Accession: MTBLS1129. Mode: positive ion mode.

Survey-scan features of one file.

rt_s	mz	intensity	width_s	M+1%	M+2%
139	453.579	2.9e3	3	94	-
140	236.073	4.1e3	3	-	-
140	258.130	2.8e3	3	-	-
140	346.223	1.1e4	2	17	-
140	267.016	3.6e3	2	-	-
140	243.184	1.9e4	2	-	-
140	229.155	1.4e4	3	-	-
140	521.281	2.8e3	2	-	-
140	435.237	2.8e3	2	-	-
141	117.058	2.1e4	2	-	-
141	132.081	2.0e4	2	-	-
141	115.054	1.7e4	2	-	-
141	130.064	1.4e4	2	-	-
141	142.065	1.2e4	2	-	-
141	243.044	1.1e4	2	-	-
141	586.297	1.1e4	3	43	-
141	306.039	1.0e4	2	12	-
141	373.001	1.0e4	2	15	-
141	622.324	9.4e3	3	-	-
141	447.132	9.0e3	2	-	-
141	284.071	8.6e3	3	-	-
141	145.084	8.6e3	2	-	-
141	586.544	8.2e3	3	-	-
141	302.081	7.7e3	2	-	-
141	622.079	6.9e3	3	92	-
141	586.048	5.7e3	2	35	-
141	178.134	5.2e3	2	-	-
141	160.076	5.1e3	2	-	-
141	341.012	4.4e3	2	-	-
141	273.071	4.2e3	2	-	-
141	311.031	3.8e3	2	-	-
141	193.521	3.7e3	2	-	-
141	622.827	3.4e3	2	-	-
141	391.010	3.4e3	2	-	-
141	781.391	3.1e3	3	81	-
141	498.262	3.1e3	3	-	-
141	442.993	2.8e3	2	43	-
141	91.054	2.8e3	2	-	-
141	590.651	2.8e3	2	61	-
141	249.062	2.6e3	2	-	-
141	227.078	1.6e4	2	14	-
141	638.804	7.1e3	2	-	-
141	498.062	4.3e3	2	-	-
141	497.864	3.7e3	2	-	-
141	639.330	3.6e3	3	-	-
141	548.769	5.5e3	2	72	-
141	638.554	4.9e3	2	98	-
141	416.251	3.1e3	3	59	-
141	515.356	2.7e3	2	-	-
142	366.184	8.6e3	2	56	-
142	500.920	5.7e3	2	84	-
142	348.176	5.4e3	3	-	-
142	590.316	4.8e3	3	-	-
142	639.836	2.7e3	4	84	-
142	236.073	4.4e3	3	-	-
142	378.639	3.6e3	2	-	-
143	386.627	2.3e4	2	30	-
143	405.602	4.5e3	2	37	-
143	367.656	2.9e3	2	-	-
143	551.064	1.3e4	2	-	-
143	550.815	1.1e4	2	84	-
143	441.331	9.1e3	2	25	-
143	734.083	6.7e3	2	129	-
143	221.169	5.8e3	2	-	-
143	551.565	4.2e3	2	-	-
143	590.691	3.2e3	2	98	-
143	560.298	3.2e3	2	79	-
143	475.253	3.1e3	3	56	-
143	633.331	2.9e3	3	86	-
143	387.628	2.9e3	2	-	-
143	718.045	2.8e3	2	113	-
143	379.631	6.9e3	2	39	-
143	560.551	3.5e3	2	-	-
143	114.091	3.4e3	3	-	-
143	360.854	3.2e3	2	62	-
143	475.504	2.7e3	3	-	-
143	218.977	2.7e3	2	-	-
143	435.232	2.9e3	2	45	-
144	281.113	5.3e3	2	-	-
144	532.530	4.4e3	2	64	-
144	532.779	4.0e3	3	44	-
144	274.968	3.7e3	5	-	-
144	130.016	2.9e3	2	-	-
144	692.044	1.8e4	2	116	-
144	437.261	7.7e3	2	48	-
144	529.021	4.1e3	2	-	-
144	528.772	3.9e3	2	75	-
144	310.199	3.9e3	2	-	-
144	704.689	2.7e3	2	101	-
144	279.092	6.4e3	7	-	-
144	321.063	3.8e3	2	-	-
144	587.322	3.4e3	2	75	-
145	590.303	1.7e4	2	7	-
145	590.052	1.2e4	2	82	-
145	472.924	5.2e3	2	73	-
145	786.394	4.1e3	3	145	-
145	599.790	3.4e3	3	-	-
145	276.181	2.9e3	2	-	-
145	590.805	5.7e3	2	-	-
145	482.258	5.2e3	2	48	-
145	482.509	4.9e3	2	-	-
145	448.747	3.6e3	2	52	-
145	599.542	3.1e3	2	84	-
145	261.143	2.1e4	2	-	-
145	281.055	8.6e3	2	-	-
145	329.692	5.3e3	3	45	-
145	384.771	3.8e3	2	40	-
145	390.185	2.8e3	3	-	-
145	345.187	2.6e3	2	-	-
146	718.306	1.8e4	2	30	11
146	378.630	1.3e4	2	36	-
146	676.334	3.8e3	3	-	-
146	362.190	3.6e3	2	-	-
146	676.082	2.7e3	2	123	-
146	293.700	4.4e3	2	32	-
146	558.287	4.1e3	3	35	-
146	397.605	3.4e3	2	32	-
146	558.034	3.0e3	3	64	-
146	416.284	2.9e3	2	-	-
146	608.061	2.8e3	3	44	-
146	475.916	8.7e3	2	70	-
146	177.112	4.0e3	2	-	-
146	464.569	2.7e3	2	68	-
147	321.129	2.2e4	2	12	-
147	300.201	2.0e4	2	-	-
147	667.077	7.1e3	2	-	-
147	533.863	6.0e3	2	-	-
147	231.910	5.0e3	3	-	-
147	534.062	4.6e3	2	-	-
147	533.663	4.4e3	2	-	-
147	666.828	4.3e3	2	104	-
147	133.085	3.7e3	2	-	-
147	534.266	2.9e3	3	-	-
147	667.580	2.8e3	2	-	-
147	155.155	9.6e3	2	-	-
148	316.212	1.4e4	2	-	-
148	176.554	3.3e3	263	-	-
148	130.017	2.8e3	4	-	-
148	201.109	2.7e3	2	-	-
148	622.316	4.4e3	4	57	-
149	341.118	2.2e4	2	11	-
149	236.073	3.7e3	4	-	-
149	297.155	3.2e3	2	-	-
149	325.145	3.2e3	2	-	-
149	691.383	1.4e4	2	111	-
149	470.722	5.5e3	2	67	-
149	282.903	3.4e3	5	-	-
149	258.130	3.3e3	37	-	-
149	528.527	2.8e3	2	-	-
149	301.119	9.2e3	4	-	-
149	458.583	4.7e3	2	80	-
149	415.257	3.0e3	2	48	-
149	333.878	7.6e3	2	54	-
149	424.897	5.1e3	2	77	-
149	500.312	4.3e3	3	-	-
149	760.567	3.6e3	2	-	-
149	760.769	3.2e3	2	-	-
150	384.770	1.1e4	2	39	-
150	426.137	3.6e3	3	-	-
150	768.539	3.0e3	2	44	-
150	633.975	2.9e3	2	80	-
150	174.021	9.7e3	2	-	-
150	268.656	8.0e3	3	-	-
150	520.242	5.0e3	3	81	-
150	760.881	4.8e3	2	95	-
150	213.983	2.7e3	2	-	-
150	197.173	1.0e4	116	-	-
150	222.150	3.2e3	3	-	-
151	344.180	4.6e3	2	-	-
151	282.907	3.5e3	3	-	-
151	438.914	2.9e3	2	-	-
151	688.355	2.8e3	3	-	-
151	316.055	1.9e4	1	-	-
151	88.953	1.9e4	2	-	-
151	318.876	1.0e4	1	-	-
151	280.097	9.6e3	2	-	-
151	120.081	7.6e3	1	-	-
151	88.022	7.4e3	1	-	-
151	429.251	5.6e3	2	-	-
151	100.112	5.6e3	1	-	-
151	269.126	8.9e3	2	-	-
151	649.343	3.3e3	2	95	-
151	358.220	2.9e3	3	-	-
152	585.373	1.0e4	3	29	-
152	567.278	6.6e3	3	63	-
152	236.992	2.8e3	3	-	-
152	218.151	5.7e3	83	-	-
152	540.527	2.9e3	2	81	-
152	510.582	6.4e3	2	75	-
153	257.979	1.1e4	22	-	-
153	295.127	6.5e3	2	-	-
153	257.975	1.0e4	2	21	-
153	130.158	4.0e3	7	-	-
154	455.752	3.9e3	2	50	-
154	271.916	4.0e3	70	-	-
154	130.016	2.7e3	2	-	-
154	241.999	2.7e3	7	-	-
154	600.311	2.6e3	2	-	-
154	272.933	8.9e3	11	-	-
154	147.091	4.9e3	2	-	-
